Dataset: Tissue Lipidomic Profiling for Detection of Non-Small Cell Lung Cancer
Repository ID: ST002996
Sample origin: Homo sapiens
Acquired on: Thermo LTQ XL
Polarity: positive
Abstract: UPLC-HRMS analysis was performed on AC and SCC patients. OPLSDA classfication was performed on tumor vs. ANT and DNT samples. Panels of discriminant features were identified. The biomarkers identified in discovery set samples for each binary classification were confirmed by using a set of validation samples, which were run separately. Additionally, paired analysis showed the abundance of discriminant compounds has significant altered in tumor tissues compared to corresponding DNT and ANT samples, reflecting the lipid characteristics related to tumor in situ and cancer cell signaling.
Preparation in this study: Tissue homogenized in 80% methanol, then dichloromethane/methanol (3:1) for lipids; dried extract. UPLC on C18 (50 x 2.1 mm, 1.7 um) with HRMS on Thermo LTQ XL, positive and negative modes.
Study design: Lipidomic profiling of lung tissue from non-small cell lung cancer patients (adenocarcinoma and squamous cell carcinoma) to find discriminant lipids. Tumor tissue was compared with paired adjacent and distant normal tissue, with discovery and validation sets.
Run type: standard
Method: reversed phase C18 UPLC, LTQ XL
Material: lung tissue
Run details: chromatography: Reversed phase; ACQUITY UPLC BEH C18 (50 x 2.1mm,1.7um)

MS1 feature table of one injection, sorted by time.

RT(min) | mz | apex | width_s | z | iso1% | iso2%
15.08 | 407.3116 | 2.1e5 | 8 | - | - | -
15.08 | 486.3902 | 2.0e5 | 38 | - | - | -
15.08 | 142.0862 | 2.0e5 | 39 | - | - | -
15.08 | 188.1280 | 2.0e5 | 14 | - | - | -
15.08 | 209.2012 | 1.8e5 | 6 | - | - | -
15.10 | 745.6311 | 3.6e5 | 24 | - | - | -
15.10 | 809.6619 | 2.3e5 | 9 | - | - | -
15.10 | 326.3052 | 2.1e5 | 8 | - | - | -
15.10 | 146.0924 | 1.9e5 | 14 | - | - | -
15.12 | 427.0758 | 3.7e5 | 166 | - | - | -
15.12 | 843.7045 | 2.6e5 | 11 | - | - | -
15.12 | 237.1848 | 2.2e5 | 34 | - | - | -
15.12 | 336.3106 | 2.1e5 | 45 | - | - | -
15.12 | 356.3157 | 1.9e5 | 7 | - | - | -
15.12 | 281.2475 | 1.8e5 | 9 | - | - | -
15.14 | 694.7066 | 2.9e5 | 6 | - | - | -
15.14 | 392.2876 | 2.5e5 | 15 | - | - | -
15.14 | 175.1189 | 2.5e5 | 15 | - | - | -
15.16 | 894.7537 | 3.0e5 | 15 | - | - | -
15.16 | 871.7344 | 2.3e5 | 20 | - | - | -
15.16 | 786.6204 | 2.3e5 | 9 | - | - | -
15.16 | 738.7323 | 2.1e5 | 14 | - | - | -
15.18 | 787.6214 | 3.5e5 | 24 | - | - | -
15.18 | 923.7658 | 2.7e5 | 13 | - | - | -
15.18 | 119.0898 | 2.7e5 | 35 | - | - | -
15.18 | 167.1066 | 2.6e5 | 59 | - | - | -
15.18 | 126.0551 | 2.5e5 | 74 | - | - | -
15.18 | 592.4990 | 2.4e5 | 21 | - | - | -
15.20 | 121.1178 | 3.8e5 | 21 | - | - | -
15.20 | 212.1644 | 2.3e5 | 68 | - | - | -
15.20 | 814.6402 | 2.0e5 | 8 | - | - | -
15.20 | 339.2894 | 1.9e5 | 13 | - | - | -
15.20 | 454.3272 | 1.8e5 | 9 | - | - | -
15.20 | 193.1223 | 1.7e5 | 9 | - | - | -
15.22 | 728.6878 | 2.7e5 | 15 | - | - | -
15.22 | 128.0707 | 2.5e5 | 26 | - | - | -
15.22 | 758.2213 | 2.2e5 | 14 | - | - | -
15.22 | 163.1117 | 2.2e5 | 29 | - | - | -
15.24 | 804.7074 | 2.4e5 | 17 | - | - | -
15.24 | 614.8863 | 2.3e5 | 54 | - | - | -
15.24 | 109.0764 | 2.2e5 | 16 | - | - | -
15.24 | 437.1933 | 2.1e5 | 7 | - | - | -
15.24 | 506.4244 | 1.9e5 | 35 | - | - | -
15.24 | 200.2373 | 1.8e5 | 21 | - | - | -
15.24 | 752.6387 | 1.8e5 | 19 | - | - | -
15.26 | 742.6749 | 3.4e5 | 19 | - | - | -
15.26 | 721.5545 | 2.8e5 | 12 | - | - | -
15.26 | 294.2427 | 2.4e5 | 12 | - | - | -
15.26 | 272.2582 | 2.3e5 | 47 | - | - | -
15.26 | 223.1692 | 2.1e5 | 13 | - | - | -
15.26 | 110.0604 | 2.0e5 | 14 | - | - | -
15.26 | 300.2017 | 2.0e5 | 13 | - | - | -
15.28 | 683.5998 | 3.9e5 | 24 | 1 | 51 | -
15.28 | 813.6354 | 3.4e5 | 18 | - | - | -
15.28 | 839.6519 | 2.4e5 | 8 | - | - | -
15.28 | 523.6010 | 2.2e5 | 11 | - | - | -
15.28 | 179.1178 | 2.2e5 | 12 | - | - | -
15.28 | 268.2269 | 2.1e5 | 11 | - | - | -
15.28 | 176.1070 | 2.0e5 | 7 | - | - | -
15.30 | 156.1383 | 2.7e5 | 132 | - | - | -
15.30 | 495.3324 | 2.2e5 | 18 | - | - | -
15.30 | 251.1431 | 1.8e5 | 8 | - | - | -
15.32 | 870.7537 | 3.6e5 | 15 | - | - | -
15.32 | 708.7220 | 3.6e5 | 14 | - | - | -
15.32 | 476.3064 | 2.7e5 | 121 | - | - | -
15.32 | 488.3945 | 2.4e5 | 14 | - | - | -
15.32 | 399.2359 | 2.4e5 | 35 | - | - | -
15.32 | 844.7373 | 2.4e5 | 13 | - | - | -
15.32 | 235.2056 | 1.8e5 | 9 | - | - | -
15.32 | 337.3293 | 1.7e5 | 11 | - | - | -
15.34 | 801.6356 | 3.7e5 | 19 | - | - | -
15.34 | 293.2108 | 3.2e5 | 60 | - | - | -
15.36 | 752.7484 | 3.6e5 | 15 | - | - | -
15.36 | 875.7078 | 2.7e5 | 20 | - | - | -
15.36 | 283.2249 | 2.4e5 | 77 | - | - | -
15.36 | 100.0761 | 2.1e5 | 7 | - | - | -
15.36 | 368.1132 | 2.0e5 | 8 | - | - | -
15.36 | 153.0658 | 1.9e5 | 13 | - | - | -
15.36 | 121.0398 | 1.9e5 | 13 | - | - | -
15.36 | 227.2118 | 1.9e5 | 13 | - | - | -
15.40 | 141.0909 | 2.8e5 | 80 | - | - | -
15.40 | 113.0600 | 2.4e5 | 47 | - | - | -
15.40 | 1028.5537 | 2.4e5 | 62 | - | - | -
15.40 | 389.1231 | 2.3e5 | 11 | - | - | -
15.40 | 738.5499 | 2.2e5 | 15 | - | - | -
15.40 | 189.1233 | 2.2e5 | 58 | - | - | -
15.40 | 151.0866 | 1.9e5 | 9 | - | - | -
15.40 | 227.1835 | 1.7e5 | 7 | - | - | -
15.41 | 329.3243 | 2.9e5 | 122 | - | - | -
15.41 | 339.2893 | 2.6e5 | 12 | - | - | -
15.41 | 445.4269 | 2.5e5 | 76 | - | - | -
15.41 | 256.2269 | 2.1e5 | 15 | - | - | -
15.43 | 143.0815 | 2.6e5 | 28 | - | - | -
15.45 | 407.3117 | 2.5e5 | 13 | - | - | -
15.45 | 170.1539 | 2.5e5 | 38 | - | - | -
15.45 | 425.0610 | 2.2e5 | 27 | - | - | -
15.45 | 503.4418 | 1.9e5 | 8 | - | - | -
15.47 | 789.6356 | 3.2e5 | 19 | - | - | -
15.47 | 141.0658 | 2.8e5 | 137 | - | - | -
15.47 | 332.3310 | 2.8e5 | 34 | - | - | -
